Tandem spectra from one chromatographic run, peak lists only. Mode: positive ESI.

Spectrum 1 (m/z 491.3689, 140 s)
(229.003 | 252)
(239.165 | 143)
(310.165 | 98)
(311.190 | 294)
(379.096 | 72)
(379.114 | 108)
(431.169 | 115)
(431.253 | 77)
(435.170 | 792)
(491.370 | 999)

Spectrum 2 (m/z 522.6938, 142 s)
(86.098 | 151)
(104.107 | 253)
(124.997 | 111)
(184.072 | 999)
(341.291 | 233)
(468.404 | 78)
(469.397 | 156)
(504.341 | 840)
(504.412 | 324)
(504.452 | 162)

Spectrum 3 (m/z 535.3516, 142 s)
(104.107 | 127)
(184.071 | 142)
(443.270 | 95)
(449.262 | 96)
(465.170 | 111)
(487.278 | 149)
(490.321 | 71)
(506.360 | 237)
(524.370 | 718)
(535.354 | 999)

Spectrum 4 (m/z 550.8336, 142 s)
(104.109 | 198)
(119.087 | 373)
(125.003 | 110)
(133.066 | 157)
(184.072 | 735)
(237.168 | 331)
(297.132 | 185)
(506.357 | 686)
(533.285 | 619)
(550.831 | 999)

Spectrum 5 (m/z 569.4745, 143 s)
(184.076 | 232)
(449.274 | 35)
(506.351 | 56)
(516.479 | 57)
(524.369 | 999)
(524.415 | 38)
(525.381 | 57)
(534.423 | 173)
(534.479 | 192)
(552.444 | 176)

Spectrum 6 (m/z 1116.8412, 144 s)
(524.368 | 999)
(546.350 | 177)
(547.359 | 58)
(548.356 | 66)
(1116.830 | 262)

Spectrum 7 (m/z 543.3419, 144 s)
(104.107 | 142)
(323.225 | 22)
(341.306 | 31)
(447.297 | 20)
(459.218 | 58)
(506.294 | 38)
(506.359 | 192)
(513.808 | 74)
(524.365 | 21)
(543.343 | 999)

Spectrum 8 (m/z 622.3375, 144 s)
(104.109 | 51)
(184.072 | 39)
(447.213 | 108)
(459.223 | 52)
(503.257 | 27)
(506.281 | 55)
(506.302 | 54)
(562.316 | 138)
(562.333 | 45)
(622.338 | 999)

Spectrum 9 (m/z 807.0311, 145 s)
(104.108 | 60)
(514.804 | 36)
(524.365 | 217)
(524.396 | 33)
(543.342 | 34)
(544.349 | 61)
(544.386 | 29)
(545.348 | 63)
(686.428 | 33)
(807.025 | 999)

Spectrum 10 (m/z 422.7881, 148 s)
(184.072 | 63)
(236.983 | 53)
(313.271 | 125)
(321.210 | 999)
(323.226 | 118)
(339.219 | 330)
(381.229 | 91)
(387.273 | 62)
(387.316 | 209)
(422.787 | 186)

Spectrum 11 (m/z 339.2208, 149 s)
(98.976 | 66)
(158.996 | 122)
(170.996 | 48)
(219.020 | 83)
(219.053 | 72)
(321.211 | 999)
(339.220 | 447)

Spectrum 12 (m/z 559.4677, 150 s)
(185.135 | 27)
(455.149 | 42)
(497.205 | 88)
(499.156 | 11)
(506.428 | 11)
(541.468 | 11)
(559.470 | 999)

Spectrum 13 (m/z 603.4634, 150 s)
(321.210 | 999)
(339.221 | 295)
(603.461 | 645)

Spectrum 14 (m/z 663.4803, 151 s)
(321.209 | 999)
(339.219 | 314)
(381.230 | 80)
(603.462 | 898)

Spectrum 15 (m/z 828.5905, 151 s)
(184.072 | 41)
(487.276 | 64)
(546.351 | 999)
(768.452 | 42)
(811.377 | 36)
(828.591 | 360)

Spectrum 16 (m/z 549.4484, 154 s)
(119.085 | 287)
(120.088 | 122)
(133.064 | 87)
(263.129 | 47)
(264.132 | 37)
(307.116 | 31)
(397.195 | 50)
(398.204 | 116)
(412.181 | 66)
(532.273 | 999)

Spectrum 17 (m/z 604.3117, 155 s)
(321.212 | 67)
(323.258 | 28)
(339.221 | 26)
(413.182 | 38)
(438.188 | 29)
(500.192 | 42)
(604.314 | 999)

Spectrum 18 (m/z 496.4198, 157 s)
(89.062 | 147)
(104.108 | 145)
(133.083 | 118)
(184.072 | 536)
(283.176 | 364)
(313.268 | 169)
(443.391 | 164)
(452.363 | 129)
(479.394 | 617)
(496.418 | 999)

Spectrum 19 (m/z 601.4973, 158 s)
(289.149 | 7)
(321.264 | 124)
(323.277 | 144)
(437.190 | 8)
(541.341 | 130)
(541.373 | 54)
(583.499 | 9)
(601.491 | 999)

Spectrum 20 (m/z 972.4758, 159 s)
(581.240 | 169)
(637.303 | 999)
(654.329 | 262)
(972.479 | 158)

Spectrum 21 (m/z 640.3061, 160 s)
(339.027 | 55)
(526.165 | 46)
(527.195 | 74)
(528.181 | 65)
(528.208 | 38)
(582.247 | 43)
(583.251 | 253)
(584.249 | 411)
(623.324 | 36)
(640.312 | 999)

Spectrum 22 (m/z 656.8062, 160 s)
(526.182 | 41)
(527.184 | 98)
(582.243 | 104)
(583.247 | 407)
(637.302 | 33)
(639.310 | 999)

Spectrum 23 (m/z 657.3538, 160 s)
(527.184 | 60)
(528.186 | 63)
(581.240 | 41)
(582.249 | 43)
(583.248 | 158)
(584.249 | 332)
(637.304 | 119)
(638.304 | 66)
(639.312 | 166)
(640.312 | 999)

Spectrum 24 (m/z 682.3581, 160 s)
(393.084 | 18)
(525.173 | 79)
(581.243 | 160)
(581.274 | 13)
(637.304 | 270)
(652.301 | 9)
(680.171 | 24)
(682.359 | 999)

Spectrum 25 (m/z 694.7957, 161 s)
(579.537 | 999)
(581.242 | 203)
(634.446 | 402)
(635.459 | 84)
(637.303 | 620)
(656.288 | 61)
(665.284 | 49)
(677.523 | 62)
(686.287 | 188)
(694.798 | 126)

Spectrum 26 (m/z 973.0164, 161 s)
(581.241 | 180)
(582.247 | 65)
(637.303 | 999)
(638.309 | 471)
(654.330 | 275)
(655.334 | 124)

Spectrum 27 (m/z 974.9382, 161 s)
(581.238 | 207)
(582.245 | 106)
(637.303 | 999)
(638.305 | 516)
(639.308 | 345)
(640.312 | 155)
(654.330 | 205)
(655.331 | 85)
(656.335 | 77)
(659.287 | 455)

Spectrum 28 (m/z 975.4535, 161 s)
(581.240 | 165)
(582.247 | 47)
(637.303 | 999)
(638.308 | 471)
(639.306 | 131)
(654.326 | 162)
(655.337 | 76)
(659.284 | 822)
(660.292 | 249)
(975.456 | 557)

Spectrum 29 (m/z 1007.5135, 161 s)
(88.113 | 59)
(581.245 | 167)
(637.301 | 999)
(638.300 | 73)
(654.328 | 272)
(659.281 | 51)
(724.408 | 603)
(947.531 | 129)
(982.412 | 94)
(1007.521 | 41)

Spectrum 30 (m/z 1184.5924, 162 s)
(119.085 | 31)
(397.200 | 52)
(411.178 | 36)
(531.273 | 999)
(548.299 | 119)
(637.299 | 68)
(1184.595 | 424)

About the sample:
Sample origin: Homo sapiens
Sample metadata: clinical group: control; material: plasma
Project: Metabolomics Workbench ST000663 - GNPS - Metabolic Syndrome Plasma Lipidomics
